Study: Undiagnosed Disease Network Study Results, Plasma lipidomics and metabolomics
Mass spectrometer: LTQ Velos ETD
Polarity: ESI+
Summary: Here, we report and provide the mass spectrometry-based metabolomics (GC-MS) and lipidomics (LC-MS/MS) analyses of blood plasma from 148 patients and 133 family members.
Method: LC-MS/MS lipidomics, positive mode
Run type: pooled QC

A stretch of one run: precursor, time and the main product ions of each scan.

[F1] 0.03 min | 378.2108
strong (>30%): 101.0488 113.1093 115.0988 157.0745 248.1437 360.2199 361.1552 378.2088
medium (5-30%): 111.0850 123.0135

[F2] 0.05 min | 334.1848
strong (>30%): 97.1192 113.0799 171.1666 316.2618 317.1268
medium (5-30%): 99.1317 101.0744 115.1081 169.0210 299.1895

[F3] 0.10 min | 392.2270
strong (>30%): 357.0920 374.2433 375.2768
medium (5-30%): 113.0855 115.1004 141.0642 157.1182 171.1770 329.2492 341.3043

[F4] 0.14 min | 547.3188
strong (>30%): 417.1148 503.2423 512.2809 528.6921 529.4153 530.3480
medium (5-30%): 427.1544 449.0440 459.2024 487.1496

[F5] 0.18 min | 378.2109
strong (>30%): 99.0120 115.0736 141.0717 157.0213 248.2282 360.2152 361.1762
medium (5-30%): 113.1356 123.1425 343.1400

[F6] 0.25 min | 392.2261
strong (>30%): 357.1913 374.1536 375.1458
medium (5-30%): 99.0372 113.0551 115.0416 123.1441 149.0528 157.1419 329.2972

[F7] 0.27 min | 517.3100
strong (>30%): 327.1972 387.2468 459.2086 499.3090 500.3241
medium (5-30%): 255.1953 429.1621 457.1918 473.3330 482.2445

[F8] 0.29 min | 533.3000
strong (>30%): 473.3096 498.3245 515.3743 516.2634 525.0022
medium (5-30%): 403.2820 435.1208 445.3897 475.3485 521.8080

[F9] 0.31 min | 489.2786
strong (>30%): 471.3193 472.2738 480.9034
medium (5-30%): 357.2964 359.1451 369.1544 413.2920 429.1821 431.2967 454.3274

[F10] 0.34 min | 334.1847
strong (>30%): 97.1274 316.1819 317.1201
medium (5-30%): 101.0394 112.9850 115.1323 157.1038 169.1043 171.1398 299.2422

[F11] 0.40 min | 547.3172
strong (>30%): 417.3153 487.2737 528.6500 529.4678 530.3517
medium (5-30%): 427.1257 489.2883 503.3331 511.4991 512.2969

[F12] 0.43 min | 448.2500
strong (>30%): 318.2296 431.1942
medium (5-30%): 99.0063 113.0463 115.1263 123.0566 169.1014 371.2237 413.2083 430.1466
